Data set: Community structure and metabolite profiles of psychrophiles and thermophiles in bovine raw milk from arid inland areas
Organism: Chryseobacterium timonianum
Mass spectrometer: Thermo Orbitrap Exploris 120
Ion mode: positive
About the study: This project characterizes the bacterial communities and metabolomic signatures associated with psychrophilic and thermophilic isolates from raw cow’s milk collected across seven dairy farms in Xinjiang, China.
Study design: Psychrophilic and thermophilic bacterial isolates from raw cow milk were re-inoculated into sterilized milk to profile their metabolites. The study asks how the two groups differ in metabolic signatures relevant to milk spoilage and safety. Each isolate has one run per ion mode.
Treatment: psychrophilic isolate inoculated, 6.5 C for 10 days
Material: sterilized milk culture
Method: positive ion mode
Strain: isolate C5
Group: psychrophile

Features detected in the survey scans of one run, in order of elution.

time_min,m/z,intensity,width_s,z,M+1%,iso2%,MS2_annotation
5.95,310.236,4.7e5,2,1,19,-,
5.95,288.254,4.6e6,3,1,17,2,Lauryl diethanolamide; C16H33NO3 [M+H]+
5.96,328.322,4.8e5,3,1,22,-,
5.97,415.213,4.2e6,3,1,26,5,
5.97,356.353,9.4e5,3,1,23,-,
5.97,111.519,1.2e6,12,-,-,-,
5.97,851.400,5.1e5,2,1,56,20,
5.98,238.217,6.2e5,3,1,16,-,C15H28NO+
5.98,314.306,5.1e5,3,1,16,-,
5.98,313.156,8.6e5,2,1,24,-,C18H21N2O3+
5.98,344.317,8.3e5,3,1,23,-,
5.98,183.081,6.1e5,3,1,15,-,C13H10O [M+H]+
5.99,308.153,2.2e6,2,1,16,31,C16H22ClN3O [M+H]+
5.99,493.282,7.2e5,2,1,33,-,
5.99,515.264,4.6e5,2,1,33,-,
6.02,256.301,6.9e5,3,1,19,-,C17H38N+
6.03,376.315,2.2e6,3,2,55,-,
6.03,751.621,6.6e5,3,1,46,14,
6.05,332.332,3.0e6,2,1,24,3,C23H42N+
6.09,110.020,7.5e5,1,-,-,-,
6.09,177.128,1.6e6,2,1,13,-,C12H17O+
6.09,111.021,1.1e6,2,-,-,-,
6.10,309.020,1.2e6,2,1,15,65,C14H11Cl2N2O2+
6.10,195.102,1.2e7,2,1,12,1,
6.10,167.071,4.1e6,2,1,10,-,
6.10,193.123,7.2e5,4,1,13,-,C12H17O2+
6.10,518.407,6.7e5,2,1,39,-,
6.14,110.020,8.4e5,5,-,-,-,
6.14,302.270,1.6e6,2,1,19,-,C17H36NO3+
6.15,833.519,6.1e5,57,-,-,-,
6.18,223.064,6.2e5,3,-,-,-,
6.18,297.083,4.5e5,3,1,26,-,
6.20,124.087,3.7e6,15,-,-,-,C6H10N3+
6.20,439.213,7.1e5,3,1,30,-,
6.20,418.390,4.7e5,2,-,-,-,
6.21,358.369,8.5e7,3,1,24,3,C22H48NO2+
6.21,440.411,1.0e7,3,1,32,5,C27H54NO3+
6.21,380.352,6.7e5,3,1,29,-,
6.22,402.395,2.2e6,2,1,31,4,
6.22,223.989,8.4e5,108,-,-,-,
6.22,484.437,7.0e5,2,1,37,-,C29H58NO4+
6.22,574.493,6.1e5,66,-,-,-,
6.22,454.427,5.3e5,2,1,29,-,C28H56NO3+
6.22,379.337,5.2e5,37,-,-,-,C28H43+
6.24,338.343,5.6e7,16,1,25,3,C22H44NO+
6.24,374.364,2.2e7,3,1,25,4,C22H48NO3+
6.24,197.097,2.4e6,3,1,16,-,
6.24,321.316,6.1e5,14,-,-,-,C22H41O+
6.24,814.690,4.6e5,53,-,-,-,
6.24,314.343,1.4e7,3,1,20,3,
6.24,573.489,1.4e6,72,-,-,-,
6.24,347.220,6.5e5,2,1,21,-,
6.24,325.238,6.1e5,2,1,21,-,
6.24,307.228,4.5e5,3,-,-,-,
6.25,306.244,3.3e6,3,1,22,-,C19H32NO2+
6.26,813.686,8.5e5,70,-,-,-,SM 42:2;O2; C47H93N2O6P [M+H]+
6.28,197.118,7.5e5,3,-,-,-,C11H17O3+
6.28,253.181,3.3e6,3,1,19,-,C15H25O3+
6.28,356.353,9.8e5,3,1,25,-,C22H46NO2+
6.28,280.264,5.8e5,3,1,19,-,
6.29,200.201,3.7e6,3,1,13,-,C12H26NO+
6.29,392.187,5.7e5,2,1,32,-,
6.29,414.169,5.7e5,2,1,26,-,
6.30,391.247,5.4e5,3,1,27,-,
6.30,406.073,1.7e6,3,1,24,73,
6.32,540.428,2.5e6,3,1,35,7,C31H58NO6+
6.32,270.316,1.2e6,4,1,18,-,C18H40N+
6.32,372.348,4.7e5,3,1,25,-,
6.33,276.160,1.5e6,2,1,17,-,
6.33,291.196,1.3e6,2,1,18,-,C18H27O3+
6.33,439.213,9.8e5,3,1,28,-,C26H31O6+
6.33,110.020,1.5e6,4,-,-,-,
6.33,315.196,1.0e6,3,1,24,-,
6.35,124.087,4.7e6,9,-,-,-,C6H10N3+
6.36,545.327,5.4e5,3,1,52,-,
6.36,284.332,4.8e6,4,1,21,3,C19H42N+
6.36,459.357,8.9e5,3,1,30,-,
6.36,437.375,5.5e5,3,-,-,-,
6.36,489.313,4.7e5,4,1,38,-,
6.37,816.282,1.2e6,2,1,48,17,
6.37,821.238,6.1e5,2,1,54,19,
6.38,483.200,6.6e5,2,1,30,-,
6.38,478.245,4.8e5,2,1,27,-,
6.39,334.275,2.5e6,3,1,24,-,C21H36NO2+
6.39,374.268,8.7e5,2,1,27,-,
6.40,399.360,3.8e6,6,1,25,4,
6.40,476.300,4.6e6,2,1,34,4,
6.41,388.107,5.3e5,2,1,29,32,
6.41,409.202,1.2e6,3,1,26,-,C25H29O5+
6.42,673.480,6.7e5,63,-,-,-,
6.43,298.348,2.7e6,4,1,22,-,C20H44N+
6.44,312.363,9.0e5,3,1,26,-,C21H46N+
6.44,394.405,6.8e5,3,1,28,-,C26H52NO+
6.44,619.326,5.2e5,5,1,35,-,
6.45,545.328,1.3e6,3,1,39,-,C35H45O5+
6.45,584.336,6.2e5,3,1,42,-,
6.47,423.218,7.9e5,7,1,25,-,C26H31O5+
6.47,271.228,6.2e5,4,-,-,-,
6.47,284.296,1.1e7,8,1,19,2,
6.49,408.421,7.6e5,3,1,28,-,
6.49,455.354,6.2e5,3,1,37,-,
6.50,306.164,1.6e6,3,1,21,-,buprofezin; C16H23N3OS [M+H]+
6.52,235.170,7.4e6,3,1,18,-,
6.52,204.139,1.2e6,3,1,13,-,
6.53,468.443,8.9e6,3,1,32,5,
6.53,249.186,3.7e6,2,1,19,-,
6.53,672.470,8.3e5,62,-,-,-,
6.54,756.556,6.5e5,60,1,50,-,PC 34:3; C42H78NO8P [M+H]+
6.54,386.401,6.7e5,3,1,30,-,
6.54,512.469,5.6e5,3,1,36,-,C31H62NO4+
6.55,545.151,5.5e5,2,1,51,-,
6.55,407.187,8.7e5,3,1,19,-,
6.56,219.175,2.6e6,3,1,19,-,
6.56,265.181,1.5e6,3,1,17,-,
6.57,883.360,5.7e5,3,1,44,-,
6.57,316.286,4.2e6,3,1,21,2,
6.58,489.313,5.4e6,4,1,37,7,
6.60,782.571,7.7e5,68,-,-,-,
6.61,365.137,4.5e6,4,1,22,3,
6.61,163.076,1.0e6,4,1,14,-,C10H11O2+
6.61,414.359,8.1e5,3,1,28,-,C24H48NO4+
6.61,441.229,5.8e5,3,1,29,-,
6.61,343.155,4.6e5,4,1,25,-,
6.63,221.154,5.7e5,4,1,19,-,
6.65,258.243,5.1e5,7,-,-,-,C15H32NO2+
6.65,369.207,8.3e5,2,1,27,-,C23H29O4+
6.65,391.189,5.9e5,2,1,27,-,
6.65,348.291,5.3e5,3,1,29,-,
6.66,346.311,1.1e6,6,-,-,-,
6.66,969.397,9.7e5,3,1,58,-,
6.66,964.441,9.3e5,2,1,46,18,
6.66,396.421,5.2e5,4,1,36,-,
6.66,521.119,5.1e5,11,-,-,-,
6.67,219.175,1.3e6,3,1,14,-,C15H23O+
6.67,425.198,1.1e6,3,1,33,-,
6.68,568.459,2.0e6,3,1,40,-,C33H62NO6+
6.69,409.202,4.6e5,5,-,-,-,
6.69,266.249,6.2e5,5,-,-,-,C17H32NO+
6.70,457.288,1.0e6,6,1,33,-,
6.70,310.311,4.1e6,6,1,23,-,
6.71,378.250,1.6e6,3,1,21,-,
6.71,423.218,1.1e6,6,1,25,10,C26H31O5+
6.72,383.205,2.5e7,3,1,21,3,
6.72,361.223,8.1e6,3,1,21,3,Tributyl citrate; C18H32O7 [M+H]+
6.72,406.281,2.7e6,2,1,22,-,
6.72,259.155,1.2e6,2,1,16,-,C13H23O5+
6.72,743.420,5.0e5,2,1,51,-,
6.72,185.081,4.7e5,2,-,-,-,
6.73,298.275,1.2e6,6,-,-,-,C18H36NO2+
6.73,320.257,7.7e5,5,-,-,-,C18H35NNaO2+
6.73,423.364,6.0e5,3,1,43,-,
6.73,374.249,4.6e5,6,1,39,-,
6.74,149.024,5.6e6,1,-,-,-,
6.74,312.363,1.0e6,6,-,-,-,C21H46N+
6.75,688.493,1.4e6,53,1,45,-,C37H71NO8P+
6.76,692.524,7.1e5,51,1,49,-,C37H75NO8P+
6.76,788.617,6.1e5,59,-,-,-,C44H87NO8P+
6.76,381.207,5.5e5,3,1,21,-,
6.76,397.384,5.6e5,26,-,-,-,
6.76,302.270,4.8e5,4,-,-,-,
6.77,279.160,3.2e7,3,1,18,2,
6.77,149.024,2.5e7,3,1,9,-,
6.77,205.087,1.3e7,3,1,14,-,
6.77,306.120,2.3e6,2,2,31,-,
6.77,203.180,1.2e6,6,1,19,-,C15H23+
6.77,280.264,1.1e6,5,1,19,-,
6.77,330.301,1.1e6,2,1,19,-,C19H40NO3+
6.77,326.633,6.9e5,2,2,35,-,
6.77,180.039,6.9e5,3,2,19,-,
6.77,599.505,5.0e5,68,-,-,-,
6.77,577.521,8.7e5,66,-,-,-,C37H69O4+
6.77,318.043,6.7e5,3,-,-,-,
6.78,208.070,1.9e6,3,2,30,-,
6.79,340.359,7.9e5,12,-,-,-,
6.79,549.345,4.6e5,2,1,31,-,
6.79,326.379,6.2e5,7,1,26,-,
6.80,786.602,6.0e5,61,-,-,-,PC 36:2; C44H84NO8P [M+H]+
6.82,324.327,1.3e6,9,-,-,-,C21H42NO+
6.83,235.170,4.6e5,3,-,-,-,
6.83,214.217,1.0e6,3,1,21,-,C13H28NO+
6.83,690.508,6.7e5,58,-,-,-,C37H73NO8P+
6.85,363.197,5.1e5,15,-,-,-,
6.85,283.264,2.1e6,3,1,19,-,
6.85,175.016,6.5e5,5,-,-,-,
6.85,265.253,5.8e5,3,-,-,-,
6.86,714.509,1.0e6,52,-,-,-,
6.86,601.315,5.0e5,3,1,45,-,
6.87,111.020,2.3e6,14,-,-,-,
6.87,141.959,1.5e6,38,-,-,-,
6.89,902.553,4.2e6,42,-,-,-,
6.89,630.226,5.0e5,2,2,73,-,
6.89,272.259,3.6e6,9,1,17,-,NAE 14:0; C16H33NO2 [M+H]+
6.89,110.522,1.1e6,26,-,-,-,
6.89,109.023,7.8e5,36,-,-,-,
6.89,425.234,6.1e5,8,-,-,-,
6.89,454.818,5.8e5,20,-,-,-,
6.89,367.247,5.1e5,3,-,-,-,
6.90,226.160,1.1e6,3,1,22,-,
6.90,172.134,1.0e6,2,-,-,-,
6.90,170.118,9.8e5,3,-,-,-,C9H16NO2+
